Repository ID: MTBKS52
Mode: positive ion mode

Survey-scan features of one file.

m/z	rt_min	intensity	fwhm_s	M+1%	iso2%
433.211	12.34	6.7e1	19	-	-
415.206	12.34	6.3e1	10	21	-
111.526	12.35	3.3e1	4	-	-
839.428	12.35	2.6e1	6	-	-
113.020	12.36	2.0e1	8	-	-
184.982	12.38	3.7e1	4	-	-
261.215	12.38	1.4e1	3	-	-
143.963	12.39	3.4e1	18	-	-
100.014	12.40	1.4e1	3	-	-
158.963	12.41	5.1e1	9	-	-
112.519	12.41	2.0e1	7	-	-
703.345	12.42	3.4e1	4	-	-
357.278	12.43	2.3e1	7	-	-
101.073	12.43	1.3e1	5	-	-
100.513	12.44	4.5e1	7	-	-
111.524	12.45	3.6e1	47	-	-
840.454	12.46	1.4e1	4	-	-
184.979	12.47	2.4e1	4	-	-
141.967	12.48	4.1e1	6	-	-
101.076	12.48	1.5e1	10	-	-
335.239	12.51	3.4e1	4	-	-
182.966	12.51	3.2e1	5	-	-
115.969	12.51	2.5e1	20	-	-
165.986	12.51	1.6e1	5	-	-
111.525	12.52	3.7e1	8	-	-
186.971	12.52	3.5e1	4	-	-
337.256	12.52	1.7e1	4	-	-
539.288	12.54	3.0e1	6	-	-
355.268	12.55	2.1e1	4	-	-
128.956	12.55	1.3e1	7	-	-
433.218	12.56	3.3e1	6	-	-
335.246	12.57	2.6e1	8	-	-
544.306	12.57	3.8e1	6	-	-
412.192	12.57	2.6e1	6	-	-
141.960	12.58	3.4e1	8	-	-
415.209	12.58	2.4e1	6	-	-
839.430	12.59	2.3e1	9	-	-
525.275	12.62	1.4e1	3	-	-
149.025	12.63	3.5e1	12	-	-
301.133	12.63	3.0e1	6	-	-
145.957	12.63	1.8e1	7	-	-
241.880	12.65	1.8e1	4	-	-
111.524	12.68	3.8e1	18	-	-
113.968	12.68	2.8e1	6	-	-
100.513	12.68	4.4e1	13	-	-
128.953	12.69	1.6e1	9	-	-
100.017	12.69	1.4e1	9	-	-
140.998	12.71	3.0e1	10	-	-
117.962	12.73	1.4e1	6	-	-
158.003	12.74	1.8e1	6	-	-
433.218	12.74	1.7e1	10	-	-
143.964	12.75	3.9e1	17	-	-
157.999	12.75	1.9e1	14	-	-
338.262	12.75	1.8e1	6	-	-
130.970	12.75	1.3e1	6	-	-
241.880	12.78	1.6e1	4	-	-
588.321	12.78	1.4e1	5	-	-
139.991	12.79	6.9e1	44	-	-
241.875	12.79	1.8e1	7	-	-
509.258	12.81	2.4e1	5	-	-
812.400	12.81	1.4e1	3	-	-
184.985	12.82	5.5e1	27	-	-
165.987	12.82	1.9e1	8	-	-
141.000	12.83	2.1e1	5	-	-
158.967	12.85	3.5e1	11	-	-
112.521	12.85	2.7e1	37	-	-
158.000	12.85	1.9e1	5	-	-
223.983	12.85	1.8e1	5	-	-
115.969	12.86	2.7e1	13	-	-
491.238	12.87	1.6e1	4	-	-
140.995	12.88	2.7e1	4	-	-
137.968	12.89	2.0e1	6	-	-
223.988	12.90	1.7e1	4	-	-
100.018	12.90	1.6e1	16	-	-
145.958	12.91	1.9e1	5	-	-
245.876	12.93	1.3e1	4	-	-
137.969	12.96	1.7e1	4	-	-
141.985	12.98	3.3e1	4	-	-
115.971	12.98	2.3e1	11	-	-
812.397	12.98	1.5e1	6	-	-
142.994	12.98	1.4e1	9	-	-
509.261	13.00	3.7e1	8	-	-
141.961	13.00	2.3e1	4	-	-
747.372	13.01	7.5e1	4	46	-
223.983	13.01	1.8e1	5	-	-
467.182	13.01	1.6e1	7	-	-
223.986	13.02	2.0e1	7	-	-
693.410	13.03	7.4e1	6	41	-
509.254	13.03	4.1e1	4	-	-
497.283	13.03	2.2e1	6	-	-
667.365	13.03	1.4e1	4	-	-
269.075	13.03	1.3e1	4	-	-
466.190	13.04	7.4e1	5	-	-
143.964	13.04	3.9e1	6	-	-
464.191	13.04	3.3e1	12	-	-
901.907	13.04	3.1e1	3	97	-
595.255	13.04	2.8e1	6	-	-
926.359	13.04	2.8e1	7	86	-
273.070	13.04	1.6e1	5	-	-
812.385	13.04	1.6e1	4	-	-
